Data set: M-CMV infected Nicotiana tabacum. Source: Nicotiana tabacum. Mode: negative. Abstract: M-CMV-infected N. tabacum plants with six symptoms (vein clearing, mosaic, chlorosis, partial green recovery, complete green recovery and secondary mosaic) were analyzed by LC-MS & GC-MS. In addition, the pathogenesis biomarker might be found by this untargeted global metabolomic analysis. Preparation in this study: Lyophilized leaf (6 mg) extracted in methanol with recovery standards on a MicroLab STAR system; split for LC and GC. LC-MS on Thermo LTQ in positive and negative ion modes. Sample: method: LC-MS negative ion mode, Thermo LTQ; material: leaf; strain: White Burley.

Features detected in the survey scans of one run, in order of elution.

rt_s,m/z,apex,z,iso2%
371,355.3,2.1e3,-,-
371,708.9,1.7e3,-,-
371,249.2,1.6e3,-,-
371,730.9,1.4e3,-,-
371,535.5,1.4e3,-,-
371,369.5,1.3e3,-,-
371,885.1,1.3e3,-,-
371,154.1,1.2e3,-,-
371,929.5,1.2e3,-,-
371,463.6,1.0e3,-,-
371,231.1,1.0e3,-,-
371,237.1,1.0e3,-,-
371,886.6,5.0e3,-,-
371,824.8,3.9e3,1,-
371,780.6,3.4e3,1,-
371,891.5,3.3e3,-,-
371,778.5,2.0e3,-,-
371,823.7,1.9e3,-,-
371,547.6,1.7e3,-,-
371,132.0,1.7e3,-,-
371,921.7,1.4e3,-,-
371,931.8,1.4e3,-,-
371,597.5,1.3e3,-,-
371,315.2,1.3e3,-,-
371,959.5,1.1e3,-,-
371,80.9,9.5e2,-,-
371,485.6,9.3e2,-,-
372,665.8,3.0e3,-,-
372,926.6,3.0e3,-,-
372,144.1,3.0e3,-,-
372,181.1,2.5e3,-,-
372,956.4,2.4e3,-,-
372,142.2,1.8e3,-,-
372,652.8,1.5e3,-,-
372,656.9,1.3e3,-,-
372,754.6,1.2e3,-,-
372,908.3,9.6e2,-,-
372,724.5,9.5e2,-,-
372,667.4,3.3e3,-,-
372,355.1,2.8e3,-,-
372,337.5,2.3e3,-,-
372,474.5,1.8e3,-,-
372,420.4,1.7e3,-,-
372,811.7,1.5e3,1,-
372,767.6,9.6e2,-,-
372,335.4,9.5e2,-,-
372,757.9,9.3e2,-,-
372,869.1,8.7e2,-,-
372,314.7,7.4e2,-,-
373,861.5,5.1e3,-,-
373,254.6,4.9e3,-,-
373,846.5,3.6e3,-,-
373,935.5,3.4e3,1,-
373,775.6,2.9e3,-,-
373,464.3,2.4e3,-,-
373,667.0,2.4e3,1,-
373,933.3,2.3e3,-,-
373,391.3,1.9e3,-,-
373,675.8,1.5e3,-,-
373,383.4,1.4e3,-,-
373,233.2,9.8e2,-,-
373,588.7,6.9e2,-,-
373,862.2,3.7e3,-,-
373,732.7,3.5e3,1,-
373,821.8,3.3e3,1,-
373,934.9,3.3e3,-,-
373,890.2,2.7e3,-,-
373,381.5,2.7e3,-,-
373,407.7,2.7e3,-,-
373,641.6,2.5e3,-,-
373,722.6,2.2e3,-,-
373,642.9,2.1e3,-,-
373,836.8,1.9e3,-,-
373,429.3,1.8e3,-,-
373,201.2,1.7e3,-,-
373,905.8,1.6e3,-,-
373,537.0,1.6e3,-,-
373,973.4,1.2e3,-,-
373,500.6,1.1e3,-,-
373,549.6,1.1e3,-,-
373,946.3,1.1e3,-,-
373,653.6,9.5e2,-,-
373,259.3,8.6e2,-,-
373,689.3,8.1e2,-,-
374,773.4,4.7e3,-,-
374,392.4,4.6e3,-,-
374,390.3,3.9e3,-,-
374,177.1,3.8e3,-,-
374,846.0,3.2e3,-,-
374,394.2,3.0e3,-,-
374,753.6,2.5e3,-,-
374,890.6,2.3e3,-,-
374,824.0,2.3e3,-,-
374,715.6,2.0e3,-,-
374,313.3,1.9e3,-,-
374,388.7,1.7e3,-,-
374,688.7,1.7e3,-,-
374,397.6,1.7e3,-,-
374,957.9,1.5e3,-,-
374,899.9,1.5e3,-,-
374,545.4,1.5e3,-,-
374,195.0,1.5e3,-,-
374,951.7,1.4e3,-,-
374,714.6,1.3e3,-,-
374,549.1,1.2e3,-,-
374,769.7,1.2e3,-,-
374,439.5,2.1e3,-,-
374,943.8,1.7e3,-,-
374,839.0,1.6e3,-,-
374,808.0,1.5e3,-,-
374,748.4,1.3e3,-,-
374,210.1,1.0e3,-,-
374,894.9,7.8e2,-,-
375,941.6,2.6e3,-,-
375,787.7,4.4e3,-,-
375,945.2,2.4e3,-,-
375,886.2,1.6e3,-,-
375,956.8,1.6e3,-,-
375,898.8,1.5e3,-,-
375,245.0,1.0e3,-,-
375,393.8,8.2e2,-,-
375,172.2,2.9e3,-,-
375,279.2,1.4e3,-,-
375,920.5,1.1e3,-,-
375,850.2,8.8e2,-,-
375,291.1,7.6e2,-,-
375,278.4,6.9e2,-,-
376,418.2,1.3e3,-,-
376,398.8,7.9e2,-,-
376,250.7,4.6e3,-,-
376,758.6,1.0e3,-,-
376,897.4,7.9e2,-,-
376,882.8,6.9e2,-,-
377,242.9,3.5e3,1,-
377,198.1,2.1e3,-,-
377,370.8,1.8e3,-,-
377,212.1,1.2e3,-,-
377,209.1,1.2e3,-,-
377,221.0,1.1e3,-,-
377,524.6,1.1e3,-,-
377,384.7,9.7e2,-,-
377,272.8,2.0e3,-,-
377,313.0,1.2e3,-,-
377,454.6,9.2e2,-,-
377,298.3,7.9e2,-,-
377,546.8,7.9e2,-,-
378,264.6,1.7e3,-,-
378,286.7,1.2e3,-,-
378,378.9,1.2e3,-,-
378,96.1,1.0e3,-,-
378,417.9,1.0e3,-,-
378,267.0,9.5e2,-,-
378,420.8,7.8e2,-,-
378,176.1,7.6e2,-,-
378,364.6,7.2e2,-,-
378,334.6,3.1e3,-,-
378,242.2,1.4e3,-,-
378,484.8,1.4e3,1,-
378,416.9,1.1e3,-,-
378,403.0,1.0e3,-,-
378,303.8,1.0e3,-,-
378,409.0,9.9e2,-,-
378,350.8,9.1e2,-,-
378,498.5,7.3e2,-,-
379,440.7,2.5e3,1,-
379,462.7,9.5e2,1,-
379,409.8,9.5e2,-,-
379,206.2,9.2e2,-,-
379,431.9,8.5e2,-,-
379,236.5,7.9e2,-,-
379,367.0,7.4e2,-,-
379,428.9,6.7e2,-,-
379,264.2,9.2e2,-,-
379,350.2,8.2e2,-,-
379,493.2,7.9e2,-,-
379,304.9,7.7e2,-,-
380,400.0,1.5e3,-,-
380,440.1,1.2e3,-,-
380,96.2,1.0e3,-,-
380,266.5,1.0e3,-,-
380,899.6,9.7e2,-,-
380,314.7,9.2e2,-,-
380,203.0,8.0e2,-,-
380,345.9,7.8e2,-,-
380,235.1,6.9e2,-,-
381,160.2,3.0e3,-,-
381,365.0,8.4e2,-,-
381,472.9,7.7e2,-,-
381,322.8,6.9e2,-,-
381,228.2,1.7e3,-,-
381,142.1,1.6e3,-,-
381,345.0,1.1e3,-,-
381,368.8,7.0e2,-,-
382,146.0,5.0e3,-,-
382,111.1,2.6e3,-,-
382,258.4,8.8e2,-,-
383,295.0,8.8e2,-,-
383,312.2,7.6e2,-,-
384,334.9,1.0e3,-,-
384,394.7,7.2e2,-,-
384,217.0,6.8e2,-,-
386,160.2,2.0e3,-,-
387,207.0,1.2e3,-,-
387,222.1,1.1e3,-,-
387,247.0,1.0e3,-,-
387,236.3,9.7e2,-,-
387,329.2,7.5e2,-,-
387,252.0,6.7e2,-,-
388,258.9,7.3e2,-,-
389,88.2,4.0e3,-,-
389,178.2,1.8e3,-,-
389,250.2,1.7e3,-,-
389,211.1,1.2e3,-,-
389,236.9,1.1e3,-,-
389,192.1,1.0e3,-,-
390,365.0,7.5e2,-,-
391,81.0,3.3e3,-,-
392,330.9,7.5e2,-,-
392,316.9,7.1e2,-,-
393,282.6,1.1e3,-,-
393,264.1,6.9e2,-,-
394,236.7,1.3e3,-,-
394,328.8,6.9e2,-,-
395,86.3,2.7e3,-,-
397,222.1,1.1e3,-,-
399,96.2,1.6e3,-,-
400,278.9,7.7e2,-,-
401,282.3,7.9e2,-,-
402,221.1,7.9e2,-,-
409,222.1,8.9e2,-,-
411,296.8,7.2e2,-,-
413,236.8,7.1e2,-,-
417,178.2,1.5e3,-,-
418,222.7,3.3e3,-,-
419,96.1,1.2e3,-,-
423,222.1,9.1e2,-,-
430,178.2,1.2e3,-,-
432,222.2,8.5e2,-,-
432,96.0,6.8e2,-,-
438,160.2,7.6e2,-,-
